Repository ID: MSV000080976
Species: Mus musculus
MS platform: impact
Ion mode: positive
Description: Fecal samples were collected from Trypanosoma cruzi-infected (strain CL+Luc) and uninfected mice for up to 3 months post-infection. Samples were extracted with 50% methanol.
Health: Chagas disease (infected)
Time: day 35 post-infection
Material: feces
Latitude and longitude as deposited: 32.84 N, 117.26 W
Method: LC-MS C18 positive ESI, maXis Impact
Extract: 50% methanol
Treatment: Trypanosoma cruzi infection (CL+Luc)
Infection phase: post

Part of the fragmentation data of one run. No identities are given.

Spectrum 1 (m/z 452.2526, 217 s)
peak_mz I
86.1004 89
100.0795 324
120.0844 24
146.0845 999
147.0881 71
156.0686 62
213.1619 59
241.1569 54
259.1676 194
260.1708 30
279.1718 24
347.1284 23
406.1660 29
432.1449 35
450.1550 50

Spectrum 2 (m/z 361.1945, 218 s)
peak_mz I
84.0847 33
86.1003 30
95.0913 24
105.0747 28
110.0762 22
120.0843 39
121.1045 20
133.1034 23
137.0633 60
147.1209 29
149.0629 35
161.1000 28
167.0768 37
191.0748 21
289.1643 999
290.1699 144
291.1696 29
303.1800 35

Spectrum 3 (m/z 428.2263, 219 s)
peak_mz I
70.0702 150
84.0485 120
86.0999 363
101.0752 167
110.0750 999
111.0779 89
120.0846 329
154.0641 129
159.1171 187
171.0239 97
181.1011 108
183.1171 100
209.0967 104
217.1038 119
217.1360 786
218.1369 129
232.0778 270
233.1669 104
245.1309 554
246.1336 153
329.1267 90
345.1609 97

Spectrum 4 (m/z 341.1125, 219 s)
peak_mz I
110.0738 144
120.0853 176
145.1058 149
162.0595 131
164.0749 185
182.0524 592
194.0782 158
205.0672 139
208.0335 474
208.0634 315
222.0701 225
234.0694 147
235.0757 128
237.0936 713
238.0965 202
250.0650 201
263.0741 157
265.0882 999
266.0930 185
282.0916 195
291.0679 292
323.0924 266

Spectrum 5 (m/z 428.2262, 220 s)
peak_mz I
70.0702 153
84.0481 118
86.1009 490
101.0744 168
110.0751 999
120.0844 308
121.0466 85
154.0645 90
171.0261 123
181.1008 111
208.1100 125
209.0950 126
217.1365 795
218.1400 112
232.0777 325
233.1671 85
245.1305 492
246.1340 88
273.1270 100
329.1299 94
345.1628 100
358.2160 88

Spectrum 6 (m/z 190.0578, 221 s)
peak_mz I
89.0424 88
116.0530 705
117.0567 32
144.0478 999
145.0513 79
162.0582 924
163.0621 65

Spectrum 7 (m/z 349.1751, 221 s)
peak_mz I
107.0538 62
123.0475 458
133.0687 67
135.0840 59
137.0628 901
138.0665 67
147.0835 70
149.0628 220
151.0777 135
160.0546 67
161.0618 72
163.0790 464
165.0931 71
174.0710 82
175.0780 807
176.0834 104
177.0942 215
189.0939 999
190.0983 153
193.0892 99
207.1051 129
313.1455 136

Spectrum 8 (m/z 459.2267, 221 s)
peak_mz I
86.1008 291
110.0753 540
120.0833 231
137.0626 402
143.1220 568
175.0419 303
177.0205 169
181.0516 201
201.0587 328
217.1361 598
232.0793 221
245.1316 461
259.0992 325
295.0999 195
308.0710 462
311.0941 425
323.0938 490
328.0994 208
351.0887 341
371.1144 999
372.1183 248
422.1588 283

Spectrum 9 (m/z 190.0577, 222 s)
peak_mz I
89.0419 68
116.0530 712
117.0372 21
117.0565 32
144.0479 999
145.0512 75
162.0584 794
163.0612 54

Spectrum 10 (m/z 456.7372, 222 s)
peak_mz I
70.0694 118
86.1013 446
110.0750 708
120.0847 247
124.0435 153
129.1042 85
143.1215 999
171.1162 225
206.1186 97
215.0505 99
217.1357 608
218.1406 124
232.0776 414
233.1688 107
240.1397 95
245.1314 571
246.1335 95
303.1362 96
308.0712 96
329.1302 140
358.2130 135
371.1140 125

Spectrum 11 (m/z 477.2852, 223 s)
peak_mz I
86.1007 58
101.0753 42
110.0747 65
116.0741 326
120.0849 323
121.0861 64
136.0806 72
137.0623 63
143.1246 34
166.0910 39
169.1361 32
177.0580 91
180.1056 35
187.1474 999
188.1497 106
215.1422 402
216.1449 48
241.1505 44
263.1419 284
264.1425 55
407.2278 186
408.2293 40

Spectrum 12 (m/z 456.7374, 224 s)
peak_mz I
70.0703 107
83.0647 64
86.1008 371
101.0756 75
110.0748 785
120.0845 165
121.0466 67
143.1213 999
144.1247 79
154.0636 65
171.1163 190
181.1004 78
215.0515 74
217.1363 690
218.1407 128
232.0778 307
245.1309 562
246.1334 119
274.1255 71
303.1376 93
329.1310 80
358.2136 76

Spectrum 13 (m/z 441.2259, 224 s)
peak_mz I
98.0652 131
120.0850 128
137.0634 999
157.1116 118
178.0896 205
201.0573 416
225.0924 158
229.1569 176
244.0631 206
256.0633 172
265.0896 207
280.1188 144
285.1151 86
296.1069 105
297.1185 103
323.0905 325
325.1059 111
351.0898 173
380.1169 137
422.1607 838
423.1670 203
439.1899 343

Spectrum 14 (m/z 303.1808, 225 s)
peak_mz I
84.0844 58
95.0776 27
96.0854 79
107.0523 27
107.0882 31
109.0691 32
119.0906 42
120.0851 62
121.0914 43
124.0788 296
129.0732 44
131.0920 27
134.0984 33
135.1037 30
136.1148 53
138.0958 119
145.1042 31
154.1256 28
162.0943 38
163.1142 37
180.1050 999
181.1058 55

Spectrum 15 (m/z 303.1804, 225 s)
peak_mz I
79.0591 34
84.0854 77
96.0852 73
105.0739 63
119.0894 34
120.0854 70
121.0889 59
123.0861 43
124.0801 212
130.0705 36
131.0848 40
134.0997 67
138.0945 166
145.1015 40
161.1355 40
162.0564 48
163.1153 35
173.1011 35
180.1050 999
181.1096 71
185.0997 32
188.0788 38

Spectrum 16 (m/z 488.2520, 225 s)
peak_mz I
86.1007 36
108.0481 80
110.0752 21
116.0733 20
120.0475 23
120.0842 86
122.0637 122
123.0666 22
126.0583 91
136.0776 24
138.0587 190
148.0405 38
166.0530 999
166.0898 40
167.0568 106
170.1212 69
251.1421 21
295.1668 117
296.1724 21
341.1707 23
485.2964 25
486.3128 22

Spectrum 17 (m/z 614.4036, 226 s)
peak_mz I
86.1006 348
157.1372 448
185.1309 836
186.1350 112
213.1617 51
228.1374 157
242.1525 116
244.1325 115
271.1791 78
284.1991 228
285.1984 59
299.1738 457
313.1892 255
313.2265 104
341.2209 367
342.2208 56
384.2626 123
412.2577 999
413.2587 215
497.3422 54
525.3412 446
526.3428 162

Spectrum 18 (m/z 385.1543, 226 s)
peak_mz I
84.0863 39
86.0995 43
93.0746 27
110.0752 134
116.0740 29
120.0852 124
121.0936 36
124.0793 142
130.0682 35
133.1051 28
134.1015 27
144.0851 28
151.0437 59
157.1055 33
179.0730 26
180.1047 999
181.1078 133
217.1364 28
260.1279 78
303.1685 71
304.1780 28
383.2018 29

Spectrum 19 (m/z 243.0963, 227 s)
peak_mz I
103.0573 48
118.0683 32
130.0683 92
145.0793 224
146.0833 21
157.0685 46
170.0744 244
171.0765 32
172.0900 999
173.0919 85
182.0755 29
190.1008 57
197.0862 40
198.0691 787
199.0721 67
200.0841 138
216.0796 635
217.0820 39

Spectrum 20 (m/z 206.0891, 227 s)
peak_mz I
118.0682 29
128.0530 313
129.0527 21
132.0474 129
146.0632 999
147.0669 78

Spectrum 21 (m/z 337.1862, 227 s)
peak_mz I
121.1040 20
124.0789 114
136.0787 315
146.0643 44
148.0802 31
164.0736 999
165.0786 52
173.1339 20
182.0833 151
183.0869 21
194.0826 25
276.1940 21

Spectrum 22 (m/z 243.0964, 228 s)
peak_mz I
103.0585 65
118.0683 52
130.0685 115
145.0793 231
157.0696 47
170.0744 241
171.0762 37
172.0898 999
173.0925 80
182.0746 23
190.1011 58
197.0856 33
198.0690 732
199.0722 65
200.0841 135
216.0790 595
217.0819 52
225.0795 21

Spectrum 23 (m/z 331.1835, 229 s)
peak_mz I
95.0898 33
105.0735 30
107.0890 45
131.0872 29
133.1054 30
137.0985 53
145.1051 33
155.0884 28
157.1020 51
171.1195 44
197.1364 35
211.1515 35
225.0907 37
241.1994 50
251.1834 64
259.1543 999
259.2086 43
260.1571 103
269.1926 124
271.0984 30
273.1662 28
287.2009 68

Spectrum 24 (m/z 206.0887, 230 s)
peak_mz I
107.0520 105
128.0525 340
132.0498 110
145.0665 48
146.0636 999
147.0669 96
162.0598 65

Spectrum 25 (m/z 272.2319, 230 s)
peak_mz I
81.0745 51
95.0900 55
105.0734 25
107.0902 23
109.1061 29
119.0885 26
133.1045 25
144.0825 27
147.1201 26
167.0725 26
168.0818 25
222.1882 245
223.1916 46
254.2145 999
255.2159 213
256.2236 25

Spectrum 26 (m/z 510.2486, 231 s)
peak_mz I
120.0841 138
148.0070 93
157.9915 279
174.0205 86
177.0540 79
180.1038 118
188.0395 307
202.0140 80
215.1270 412
231.0656 108
260.0582 570
273.1675 420
286.0738 118
313.1993 87
318.0984 134
328.1212 174
331.2097 432
357.2258 999
358.2292 190
376.1409 258
377.1443 84
434.1831 265

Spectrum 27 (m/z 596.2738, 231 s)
peak_mz I
126.0254 187
185.1351 31
199.1498 42
208.0670 150
209.1337 67
211.1520 27
213.1656 63
227.1460 113
227.1812 30
241.1966 57
301.1111 34
319.2432 144
320.2502 36
337.2539 497
338.2574 140
352.1589 41
354.1765 25
462.2688 999
463.2723 340
464.2688 81
480.2786 103
481.2838 34

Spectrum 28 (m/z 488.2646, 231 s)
peak_mz I
86.1018 66
108.0150 233
120.0830 65
126.0274 120
130.0910 47
138.0570 60
150.0598 50
152.0414 277
156.0812 64
166.0551 395
167.0583 51
180.0349 325
180.1072 92
206.1194 100
238.0773 999
239.0804 109
255.1802 44
295.1650 48
322.2027 56
333.1472 82
485.2973 53
486.3140 46

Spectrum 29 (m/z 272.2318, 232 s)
peak_mz I
79.0607 29
81.0739 58
84.0857 44
95.0894 53
105.0737 48
107.0912 34
109.1026 34
119.0905 74
121.0665 29
121.1052 62
133.1033 43
140.1102 36
147.1207 92
159.1215 37
222.1864 184
223.1892 39
254.2145 999
255.2180 123

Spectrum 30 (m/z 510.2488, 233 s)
peak_mz I
84.0871 150
86.1012 139
110.0757 107
120.0848 104
157.9925 114
180.1037 549
181.1068 107
184.0764 241
188.0390 116
209.1339 112
215.1290 310
233.1555 103
260.0601 535
273.1703 311
286.0710 109
303.1727 106
318.0977 145
331.2124 331
357.2253 999
358.2312 201
376.1387 339
434.1845 285

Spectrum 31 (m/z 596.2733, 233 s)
peak_mz I
126.0253 409
180.1044 137
208.0675 258
209.1354 980
210.1385 905
227.1456 343
316.2162 131
319.2441 202
333.2231 460
334.2242 661
337.2554 611
338.2587 197
343.1656 156
351.2327 273
352.2369 434
459.2420 243
462.2682 999
463.2717 445
476.2495 212
477.2502 688
478.2508 292
480.2810 145

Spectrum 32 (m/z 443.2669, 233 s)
peak_mz I
107.0527 138
108.0564 21
130.1261 250
149.0639 40
206.1206 999
207.1233 137
277.1934 103
278.1776 226
279.1802 48
295.2032 388
296.2065 74

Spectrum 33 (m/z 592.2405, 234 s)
peak_mz I
126.0259 184
199.1515 83
208.0669 75
209.1350 999
210.1365 163
215.1443 47
223.1500 44
227.1459 183
301.1088 55
315.2132 127
323.2399 42
333.2233 641
334.2271 195
337.2557 42
351.2341 431
352.2382 117
458.2382 205
459.2441 60
462.2661 108
476.2482 619
477.2509 188
494.2577 71

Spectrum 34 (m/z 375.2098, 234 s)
peak_mz I
137.0644 23
245.1363 23
273.1845 22
303.1797 999
304.1824 85
305.1852 26

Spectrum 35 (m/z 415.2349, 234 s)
peak_mz I
72.0858 134
100.0817 62
107.0526 262
120.0849 64
127.0896 54
137.0635 897
138.0664 102
149.0641 123
159.0921 107
179.0730 144
220.1355 999
221.1387 141
237.1628 503
238.1648 77
250.1464 779
251.1478 93
259.1649 147
267.1730 536
268.1766 97
377.2859 66
413.2523 190
415.2287 133

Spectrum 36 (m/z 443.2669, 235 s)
peak_mz I
107.0526 165
130.1259 227
149.0621 30
206.1203 999
207.1232 127
277.1949 83
278.1778 199
279.1800 40
295.2041 351
296.2065 64
297.1837 26

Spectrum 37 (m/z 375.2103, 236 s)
peak_mz I
245.1374 22
303.1803 999
304.1830 119
317.1952 22

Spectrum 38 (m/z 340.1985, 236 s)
peak_mz I
86.1007 62
105.0730 85
119.0904 55
122.0649 76
132.1052 88
133.1041 90
136.0787 499
137.0652 56
137.0849 63
138.0947 193
147.1192 90
149.0620 63
164.0738 999
165.0723 242
165.1054 64
175.1154 69
181.1006 496
182.0831 131
193.1257 79
197.1316 80
277.1562 130
323.1629 279

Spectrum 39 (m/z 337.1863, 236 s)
peak_mz I
91.0589 54
107.0534 25
110.0730 48
120.0839 26
124.0786 154
125.0795 27
133.1060 26
136.0794 327
137.0670 31
138.0948 72
145.1043 29
149.1381 24
163.1134 26
164.0735 999
165.0762 68
166.0856 25
181.0999 172
182.0830 161
197.1324 42
243.1378 26
277.1576 38
323.1620 83

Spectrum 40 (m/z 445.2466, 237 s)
peak_mz I
72.0856 55
137.0631 629
138.0666 60
179.0732 120
249.1625 20
250.1464 999
251.1497 161
267.1727 731
268.1756 134

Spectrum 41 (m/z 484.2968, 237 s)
peak_mz I
107.0520 94
110.0751 173
156.0791 192
171.1519 76
180.1044 310
188.1112 54
206.1203 999
207.1241 173
248.1299 88
276.1258 179
277.1938 188
278.1981 50
318.2199 491
319.2089 118
320.2039 49
336.2297 475
337.2304 81
436.2874 56
438.2982 180
466.2910 49
482.2860 230
484.3027 794

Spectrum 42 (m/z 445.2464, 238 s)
peak_mz I
72.0856 70
137.0631 722
138.0665 66
179.0732 141
250.1463 999
251.1495 166
267.1728 670
268.1761 110

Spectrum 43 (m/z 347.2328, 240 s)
peak_mz I
105.0737 76
119.0897 87
131.0889 86
133.1049 98
143.0898 65
145.1039 188
147.1196 147
151.0800 72
157.1049 130
159.1199 199
161.1351 170
171.1201 75
173.1356 104
203.1098 105
217.1260 66
228.0496 106
253.1958 85
273.1695 999
274.1712 114
311.2025 173
329.2139 151
345.1907 849

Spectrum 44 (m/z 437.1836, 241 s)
peak_mz I
72.0852 26
167.0729 20
181.0517 45
206.1204 25
306.0597 21
316.0598 32
318.0511 33
346.0691 30
348.0880 42
349.0742 106
350.0775 22
366.1001 105
378.0992 999
379.1012 261
380.1026 37
420.1448 390
421.1478 119

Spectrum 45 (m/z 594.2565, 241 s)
peak_mz I
126.0256 198
208.0665 261
209.1362 45
227.1453 152
229.1606 57
235.1509 49
253.1608 99
317.2292 143
318.2333 45
335.2390 815
336.2419 219
352.1606 62
353.2493 216
354.2530 58
378.1770 49
460.2533 642
461.2559 187
462.2558 60
478.2635 999
479.2672 315
480.2661 91
496.2729 46

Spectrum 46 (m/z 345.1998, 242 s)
peak_mz I
130.0694 25
137.0615 22
161.0634 35
225.0923 25
253.0892 67
267.1039 29
273.1698 999
274.1719 110
285.1149 89

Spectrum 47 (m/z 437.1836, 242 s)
peak_mz I
84.0837 58
89.0639 91
107.0528 52
133.0893 64
145.1073 58
163.1145 77
167.0753 53
181.0514 56
206.1203 49
277.1564 47
281.0970 58
316.0638 50
348.0871 61
349.0719 77
362.1884 76
366.0978 101
378.0988 999
379.1021 176
417.2731 50
420.1448 326
421.1552 95
437.1771 142

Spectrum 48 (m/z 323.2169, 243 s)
peak_mz I
85.0688 87
93.0756 36
95.0897 58
103.0796 272
109.0675 36
117.0964 78
119.0903 40
130.0685 33
131.0738 999
132.0800 104
133.0986 44
136.0622 35
139.1149 39
147.1181 38
148.0801 72
149.0809 65
150.0850 62
164.0741 35
166.0859 67
167.0927 50
195.0886 35
196.0893 33

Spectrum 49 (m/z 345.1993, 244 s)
peak_mz I
273.1700 999
274.1735 118

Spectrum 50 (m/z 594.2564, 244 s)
peak_mz I
126.0257 141
159.1206 30
185.1355 23
199.1505 47
208.0664 105
209.1352 51
213.1664 54
227.1456 113
227.1820 45
241.1977 30
319.2446 131
320.2484 26
335.2376 28
337.2547 442
338.2578 97
352.1596 29
460.2537 24
462.2687 999
463.2725 224
464.2710 48
478.2638 40
480.2799 88

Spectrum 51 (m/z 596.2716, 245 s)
peak_mz I
126.0254 139
159.1204 35
199.1515 49
208.0667 114
209.1351 51
213.1667 53
227.1460 107
227.1820 45
228.1491 24
229.1608 22
241.1972 30
319.2443 133
320.2480 37
337.2547 447
338.2579 123
352.1598 25
462.2687 999
463.2722 305
464.2698 74
480.2791 79
481.2820 26

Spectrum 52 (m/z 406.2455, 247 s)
peak_mz I
86.1004 372
100.0803 245
112.1165 519
121.1056 80
126.1315 108
137.0637 68
147.1188 80
152.1118 62
159.1198 87
166.0903 75
169.1367 703
197.1317 85
213.1631 999
214.1666 146
271.1003 168
279.1704 98
283.1003 80
313.1111 416
314.1151 87
315.1232 78
353.2487 87
355.1201 329

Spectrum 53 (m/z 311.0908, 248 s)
peak_mz I
92.0539 143
108.0482 280
109.0510 24
125.0625 22
127.0537 26
141.0565 35
147.0843 24
154.0646 85
155.0715 64
156.0149 400
156.0804 999
157.0156 23
157.0836 64
173.0625 70
218.0259 70
230.0829 29
245.1062 112

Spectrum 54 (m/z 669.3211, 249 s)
peak_mz I
137.0638 39
145.0318 109
149.0641 43
166.0865 37
167.0733 34
177.0575 999
178.0617 125
181.0892 34
201.0570 64
209.0846 285
210.0906 74
265.1561 50
267.1750 48
293.1508 41
301.1606 37
303.1371 48
319.1640 46
355.1200 48
367.1190 39
443.2211 36
462.2706 34
536.2383 37

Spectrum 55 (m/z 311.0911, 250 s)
peak_mz I
92.0535 199
93.0589 20
108.0481 362
109.0512 25
110.0636 30
120.0600 20
125.0620 30
127.0537 37
141.0565 41
154.0644 106
155.0719 84
156.0144 380
156.0800 999
157.0171 25
157.0823 65
173.0612 82
218.0258 80
230.0827 38
245.1060 106

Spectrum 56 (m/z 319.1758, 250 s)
peak_mz I
105.0720 24
106.0670 46
108.0838 23
120.0867 30
124.0782 64
132.0842 38
133.1034 29
134.0637 181
135.0706 64
136.0791 80
138.0943 50
148.0792 999
149.0849 117
150.0934 22
164.0738 53
166.0895 503
167.0913 25
176.0739 184
194.0842 649
195.0886 36
259.1470 53
273.1591 27

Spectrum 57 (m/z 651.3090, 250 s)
peak_mz I
137.0625 93
167.0737 273
175.0785 37
179.0746 39
231.0689 250
250.1465 512
251.1487 103
264.1283 56
267.1725 999
268.1750 155
299.1792 31
303.1345 32
311.0837 33
359.1979 34
367.1164 92
385.1270 92
405.2085 34
516.1912 72
534.1987 67
535.2030 33
536.2293 58
552.2093 90

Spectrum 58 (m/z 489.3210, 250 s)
peak_mz I
86.0998 306
116.0748 131
120.0842 514
128.0754 62
138.0943 118
168.0687 178
171.1171 59
180.1051 55
182.0836 102
189.1304 61
229.1573 265
233.1676 999
234.1708 176
261.1633 441
262.1680 120
263.1418 90
289.1241 83
345.1467 391
346.1445 144
349.1433 159
350.1465 142
487.3347 58

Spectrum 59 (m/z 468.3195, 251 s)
peak_mz I
83.0650 36
95.0646 30
110.0750 641
111.0769 41
124.0796 30
125.0970 25
126.0944 32
152.0730 25
156.0803 999
157.0828 88
166.0892 68
180.1052 198
285.1633 46
303.1749 25
343.1671 41
344.1747 260
345.1818 383
346.1879 69
422.3039 48
450.2927 24
465.2514 32
466.2918 90

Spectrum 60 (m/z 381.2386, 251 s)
peak_mz I
91.0594 72
93.0749 65
95.0888 65
105.0740 181
119.0913 138
121.1049 68
137.0636 68
147.0471 86
147.1204 802
148.1237 113
151.0795 55
157.1039 82
165.1312 60
175.1150 999
176.1164 139
177.1315 89
193.1255 886
194.1271 105
301.1542 157
327.1973 106
345.2092 291
363.2172 335

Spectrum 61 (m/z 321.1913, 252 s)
peak_mz I
83.0892 119
108.0844 622
109.0894 45
126.0951 284
134.0622 54
134.0994 55
136.0795 750
137.0837 86
148.0798 128
150.0947 999
151.0978 68
166.0886 83
168.1051 691
169.1075 44
178.0894 463
179.0931 42
194.0851 123
196.1005 295
233.1669 92
261.1617 77
275.1784 55
303.1704 38

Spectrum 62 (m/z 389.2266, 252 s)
peak_mz I
107.0893 27
109.1060 24
133.1061 25
259.1527 21
271.1026 27
281.0802 27
285.1107 27
313.1104 56
317.1960 999
318.1991 132
344.1105 24
353.2520 34
355.1179 27

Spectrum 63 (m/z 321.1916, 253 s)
peak_mz I
83.0900 234
105.0737 52
108.0840 837
109.0894 73
120.0820 59
122.1023 60
126.0942 281
133.1034 57
134.0986 83
136.0786 865
137.0832 85
148.0785 132
150.0940 999
151.0973 92
166.0884 150
168.1047 789
169.1065 59
178.0896 360
194.0846 66
196.0990 268
233.1657 82
261.1605 74
